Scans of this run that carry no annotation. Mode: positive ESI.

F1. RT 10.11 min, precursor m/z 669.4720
strong (>30%): 669.4752
medium (5-30%): 90.9773 158.9665 226.9537 666.2151 666.4718 667.4475 667.7946
weak (<5%): 129.9894 227.9591 311.3021 362.9368 622.0250 644.0986 644.4410 665.9631 666.7029 667.9534

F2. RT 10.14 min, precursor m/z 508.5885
strong (>30%): 508.5886
medium (5-30%): 142.9407 490.4491 491.4482 506.4788
weak (<5%): 107.9680 129.9910 160.9488 226.9537 506.5681

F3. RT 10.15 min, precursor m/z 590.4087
strong (>30%): 590.4083
medium (5-30%): 142.9409
weak (<5%): 158.9667 181.0257 184.8929 216.9231 226.9559 252.8790 320.8681 409.2714 409.7747 447.3003 457.3313 458.3400 563.3920 587.5571 588.4120 588.5628

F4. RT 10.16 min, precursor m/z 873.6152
strong (>30%): 873.6145
weak (<5%): 158.9650 186.1274 226.9538 265.9640 362.9307 389.2555 430.9291 447.3003 505.3413 563.3777 621.4254 679.4740 737.5209 738.5117 795.5508 844.5870 845.0862

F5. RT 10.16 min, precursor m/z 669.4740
strong (>30%): 226.9543 669.4755
medium (5-30%): 90.9775 129.9893 158.9662 265.9662 622.0391 644.4352 665.9644 666.2125 666.4673 667.4564 667.7965
weak (<5%): 227.9548 648.7775 651.7010 666.7204

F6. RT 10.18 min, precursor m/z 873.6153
strong (>30%): 873.6149
weak (<5%): 115.0766 117.0913 175.1352 186.1263 215.1490 226.9544 362.9327 389.2551 447.2981 505.3367 563.3778 621.4233 679.4604 737.5162 738.5098 795.5519 853.5907

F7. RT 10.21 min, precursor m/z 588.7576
strong (>30%): 175.1362 216.9276 331.2130 389.2541 409.2706 438.2976 447.2962 505.3363 563.3788 585.3885
medium (5-30%): 90.9783 226.9567 252.8816 313.2035 467.3113

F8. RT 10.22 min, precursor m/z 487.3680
strong (>30%): 487.3656
medium (5-30%): 90.9778 129.9897 158.9667 216.9247 217.0839 226.9528 485.3461
weak (<5%): 469.4226

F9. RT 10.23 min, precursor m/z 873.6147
strong (>30%): 873.6146
weak (<5%): 99.0817 117.0920 175.1369 186.1276 226.9546 233.1787 389.2529 430.9203 447.2991 505.3403 563.3840 621.4221 679.4698 737.5139 795.5556 853.5974

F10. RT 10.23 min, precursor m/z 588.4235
strong (>30%): 380.2516 389.2537 409.2737 438.2980 447.2975 467.8201 496.3390 505.3385 563.3868 585.3866
medium (5-30%): 117.0918 142.9406 175.1338 216.9253 226.9549 313.2068 429.2878 467.3088

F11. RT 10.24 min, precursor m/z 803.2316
strong (>30%): 803.2328
medium (5-30%): 226.9541 744.8549 745.1899 745.5203
weak (<5%): 158.9666 265.9666 362.9318 409.2733 438.2979 467.3180 525.3596 554.8856 737.5093 745.8629 746.2008 800.1825 800.5541

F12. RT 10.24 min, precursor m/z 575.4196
strong (>30%): 575.4193
medium (5-30%): 142.9408 164.9229 447.3009 573.4039
weak (<5%): 87.0456 90.9791 117.0940 200.9530 216.9212 226.9485 389.2522 505.3458 573.1875 573.3416 573.4396 573.8560

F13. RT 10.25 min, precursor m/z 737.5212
strong (>30%): 226.9550 409.2741 525.3583
medium (5-30%): 117.0931 157.1077 158.9661 265.9620 362.9313 380.2532 389.2554 438.2938 438.7947 467.3183 467.8199 496.3371 554.3748 554.8811 735.5208

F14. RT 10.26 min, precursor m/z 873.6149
strong (>30%): 873.6147
weak (<5%): 117.0930 175.1360 186.1268 226.9536 389.2531 447.3007 505.3435 563.3842 621.4254 679.4636 737.5117 795.5535

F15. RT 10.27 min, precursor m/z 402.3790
strong (>30%): 402.3792
medium (5-30%): 107.0883 129.9894 133.1006 135.1187 147.1189 161.1351 369.3571 399.3159 400.3171
weak (<5%): 109.1039 121.1028 149.1324 163.1522 215.1846 261.2612 370.3555 384.3720

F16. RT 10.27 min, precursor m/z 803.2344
strong (>30%): 803.2326
medium (5-30%): 226.9557 744.8545 745.1899 745.5220
weak (<5%): 158.9654 265.9653 351.2278 362.9302 380.2576 400.2680 438.2954 467.3192 496.3419 583.3995 745.8580 746.1899 800.5394

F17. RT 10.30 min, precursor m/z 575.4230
strong (>30%): 575.4207
medium (5-30%): 164.9228 573.4115
weak (<5%): 142.9393 175.1290 200.9533 216.9237 226.9583 261.1465 573.1807 573.4568

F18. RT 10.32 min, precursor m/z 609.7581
strong (>30%): 609.7562
medium (5-30%): 471.3505 590.0772 590.4056 590.7399 607.9200 608.1714
weak (<5%): 129.9899 158.9653 200.9547 226.9574 472.3552 505.3419 591.0764 606.4603 607.3967

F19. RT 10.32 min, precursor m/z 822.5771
strong (>30%): 822.5806
medium (5-30%): 226.9539 802.8983 803.2318 803.5622
weak (<5%): 215.1451 265.9657 409.2752 438.2944 438.7945 467.8178 496.3288 525.3615 744.8550 745.5209 803.8992 804.2344 820.5612

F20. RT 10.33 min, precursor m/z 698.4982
strong (>30%): 226.9535 698.4959
medium (5-30%): 158.9656 218.9231 362.9327 419.2613 497.3641 627.4283 678.4612 695.2421 695.4961 695.7294
weak (<5%): 669.4913 678.1291 682.4459 694.9854 695.9985 696.8015

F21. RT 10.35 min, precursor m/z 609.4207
strong (>30%): 609.4203
medium (5-30%): 471.3475
weak (<5%): 104.9932 129.9873 158.9688 200.9532 226.9522 265.9687 389.2534 409.2721 447.2999 472.3492 473.3543 496.3321 590.0732 590.4042 606.4407 607.9152

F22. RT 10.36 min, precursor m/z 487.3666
strong (>30%): 487.3657
medium (5-30%): 90.9786 158.9667 216.9221
weak (<5%): 80.9502 218.9204 226.9557 485.3510

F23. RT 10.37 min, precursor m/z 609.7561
strong (>30%): 609.7552
medium (5-30%): 471.3475
weak (<5%): 104.9936 158.9670 175.9850 200.9531 389.2478 409.2697 411.3253 447.2930 472.3497 473.3555 505.3394 563.3867 606.4510 607.9174 608.1712

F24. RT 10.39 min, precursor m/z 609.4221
strong (>30%): 609.4216
medium (5-30%): 471.3487
weak (<5%): 104.9932 129.9874 200.9548 380.2525 389.2558 447.2988 467.3129 472.3526 505.3418 563.3823

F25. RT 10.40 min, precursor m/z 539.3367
strong (>30%): 471.3504 472.3521
medium (5-30%): 104.9937 129.9897 158.9680 200.9563 265.9668 411.3251 536.4999 536.6163 537.5927 537.6222
weak (<5%): 90.9791 197.9738 226.9494 473.3589

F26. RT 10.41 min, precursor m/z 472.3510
strong (>30%): 104.9938 472.3523
medium (5-30%): 119.0098 129.9906 158.9655 197.9756 265.9631 411.3277 412.3300 469.5495 470.5546
weak (<5%): 337.1115 470.4771

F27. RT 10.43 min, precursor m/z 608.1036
strong (>30%): 129.9899 265.9641 331.2144 371.2476 380.2479 380.7539 389.2559 409.2749 438.2950 438.7997 447.2940 467.3130 471.3492 472.3547 496.3400 505.3407 563.3840 605.4628

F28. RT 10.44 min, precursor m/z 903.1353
strong (>30%): 903.1373
weak (<5%): 99.0818 117.0907 157.1250 158.9663 215.1496 226.9552 362.9311 430.9214 447.2988 498.9060 505.3414 621.4224 679.4689 737.5037 795.5522 853.5977 901.6277

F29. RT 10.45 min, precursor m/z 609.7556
strong (>30%): 609.7548
weak (<5%): 389.2553 409.2700 447.2969 467.3109 505.3412 563.3821

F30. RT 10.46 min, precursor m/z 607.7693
strong (>30%): 117.0929 158.9659 175.1364 200.9555 226.9534 265.9648 313.2013 331.2136 371.2439 380.2513 389.2562 409.2716 438.2886 447.2971 467.3137 505.3404 563.3843 605.4249

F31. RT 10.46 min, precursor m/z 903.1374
strong (>30%): 903.1374
weak (<5%): 117.0907 158.9658 175.1363 186.1263 226.9541 233.1786 362.9302 389.2513 430.9188 447.2941 505.3379 563.3818 621.4240 679.4655 737.5078 795.5517 853.6016

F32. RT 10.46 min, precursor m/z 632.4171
strong (>30%): 226.9546 609.4211 609.7560 610.0898
medium (5-30%): 158.9661 610.4265 610.7544
weak (<5%): 90.9769 362.9341 610.0327 629.4449

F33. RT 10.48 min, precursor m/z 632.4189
strong (>30%): 226.9539 609.4206 609.7545 610.0905
medium (5-30%): 90.9775 158.9666 610.4233 610.7554
weak (<5%): 629.1071 629.4356

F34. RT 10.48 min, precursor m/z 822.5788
strong (>30%): 822.5785
weak (<5%): 117.0928 226.9542 380.2476 409.2703 438.2932 447.2911 467.3084 496.3392 496.8421 525.3632 525.8630 554.3793 612.4225 802.8953 803.2324 803.5583 803.9003

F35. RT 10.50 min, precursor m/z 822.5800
strong (>30%): 822.5790
weak (<5%): 216.9263 226.9527 265.9660 409.2782 438.2942 447.2999 467.3130 525.3598 554.3812 554.8788 795.5522 802.8964 803.2272 803.5706 803.8996 819.5375 819.8732

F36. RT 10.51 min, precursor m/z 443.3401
strong (>30%): 443.3391
medium (5-30%): 389.1672
weak (<5%): 179.0702 315.0991 441.3183

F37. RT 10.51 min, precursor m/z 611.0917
strong (>30%): 609.4200

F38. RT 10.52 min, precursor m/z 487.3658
strong (>30%): 487.3669
medium (5-30%): 80.9497 90.9774 158.9667 216.9272 226.9542 485.3538
weak (<5%): 82.9447 129.9894 147.0413 148.9376 217.0840

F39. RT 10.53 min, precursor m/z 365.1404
strong (>30%): 90.9772 158.9663 365.1407
medium (5-30%): 184.8902 226.9541 363.2276

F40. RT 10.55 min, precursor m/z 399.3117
strong (>30%): 399.3128
medium (5-30%): 129.9883 197.9745
weak (<5%): 158.9656

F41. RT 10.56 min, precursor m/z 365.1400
strong (>30%): 90.9773 158.9666 365.1410
medium (5-30%): 184.8915 226.9532
weak (<5%): 129.9895 243.1039

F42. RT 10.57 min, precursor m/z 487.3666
strong (>30%): 487.3659
medium (5-30%): 90.9781 158.9659 216.9247 226.9519 485.3625
weak (<5%): 133.0247 147.0398

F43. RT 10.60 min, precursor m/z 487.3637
strong (>30%): 487.3678
medium (5-30%): 90.9785 119.0097 133.0262 158.9666 216.9261 226.9535 485.3636
weak (<5%): 80.9496 104.9935 129.9843 217.0842 218.9214 397.3057

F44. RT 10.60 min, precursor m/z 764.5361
strong (>30%): 764.5382
medium (5-30%): 158.9659 226.9540 744.8522 745.1896 745.5215
weak (<5%): 216.9266 218.9215 389.2532 438.2841 679.4652 727.5190 728.0128 745.8514 746.1948 760.8519 761.1841 761.5173

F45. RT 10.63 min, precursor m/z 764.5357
strong (>30%): 764.5361
medium (5-30%): 226.9539 744.8536 745.1960 761.5283
weak (<5%): 117.0933 158.9670 216.9241 218.9192 409.2756 467.3127 505.3429 727.5161 745.5189 745.8515 760.8486 761.1349 761.1852

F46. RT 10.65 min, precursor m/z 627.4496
strong (>30%): 117.0939 158.9665 216.9252 226.9561 317.1754 351.2332 380.2522 389.2575 409.2686 438.2939 447.3000 496.3372 505.3416 563.3857 621.4275 622.4291 624.0380 625.5072

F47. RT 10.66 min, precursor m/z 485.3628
strong (>30%): 119.0091 485.3627
medium (5-30%): 90.9776 104.9927 129.9902 158.9675 216.9240 226.9553 411.3196 412.3343 425.3391 437.2687 482.5626

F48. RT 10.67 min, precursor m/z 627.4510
strong (>30%): 117.0925 158.9668 216.9260 226.9539 317.1745 371.2431 380.2538 389.2549 409.2717 438.2924 438.7935 447.2976 467.3150 496.3354 505.3381 563.3840 621.4244 624.0435

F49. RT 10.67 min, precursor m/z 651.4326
strong (>30%): 628.7686 629.1030 629.4380
medium (5-30%): 226.9543 629.7714 630.1069
weak (<5%): 337.1072

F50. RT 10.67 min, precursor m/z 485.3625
strong (>30%): 119.0092 485.3617
medium (5-30%): 90.9773 104.9940 129.9887 158.9668 216.9249 226.9543 437.2756 482.5685

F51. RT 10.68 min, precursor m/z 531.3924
strong (>30%): 158.9657 531.3915
medium (5-30%): 90.9780 226.9555 529.3788
weak (<5%): 129.9900

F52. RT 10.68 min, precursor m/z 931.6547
strong (>30%): 931.6552
weak (<5%): 117.0911 157.1060 158.9626 175.1355 186.1262 215.1478 216.9236 226.9526 233.1762 265.9661 352.8979 362.9243 389.2714 488.8816 563.3887 737.5091 795.5429

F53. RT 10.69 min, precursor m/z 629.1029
strong (>30%): 629.1023
weak (<5%): 389.2576 409.2730 438.2930 447.2969 505.3407 563.3835 621.4206

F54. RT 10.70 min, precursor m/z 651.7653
strong (>30%): 628.7678 629.1025 629.4365 629.7708
medium (5-30%): 337.1107 630.1041
weak (<5%): 226.9548 630.4394

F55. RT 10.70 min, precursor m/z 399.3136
strong (>30%): 129.9893 399.3128
medium (5-30%): 90.9775 158.9720 197.9783

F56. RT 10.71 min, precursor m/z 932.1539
strong (>30%): 932.1589
weak (<5%): 99.0829 216.9268 226.9538 265.9639 352.9005 362.9286 420.8907 430.9153 505.3440 563.3821 621.4242 679.4635 680.4631 737.5117 738.5315 795.5527 930.6434

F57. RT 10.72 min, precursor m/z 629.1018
strong (>30%): 629.1019
weak (<5%): 389.2531 447.2989 505.3400 621.4237

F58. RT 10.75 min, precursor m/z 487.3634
strong (>30%): 487.3658
medium (5-30%): 90.9778 158.9669 216.9250 226.9538
weak (<5%): 129.9905 217.0848 218.9214 485.3537

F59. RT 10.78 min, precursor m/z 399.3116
strong (>30%): 399.3120
medium (5-30%): 90.9764 129.9892

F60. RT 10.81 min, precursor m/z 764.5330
strong (>30%): 764.5353
weak (<5%): 158.9655 216.9247 226.9539 389.2541 409.2693 409.7683 438.2970 467.3177 496.3398 505.3391 525.3571 583.4036 583.8983 679.4688 699.4932 737.5152 763.0179

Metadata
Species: Homo sapiens
MS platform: impact
Extract: methanol-water (1:1)
Method: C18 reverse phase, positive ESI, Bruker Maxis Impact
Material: feces
Clinical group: healthy
Study: SEED Grants - - Fecal
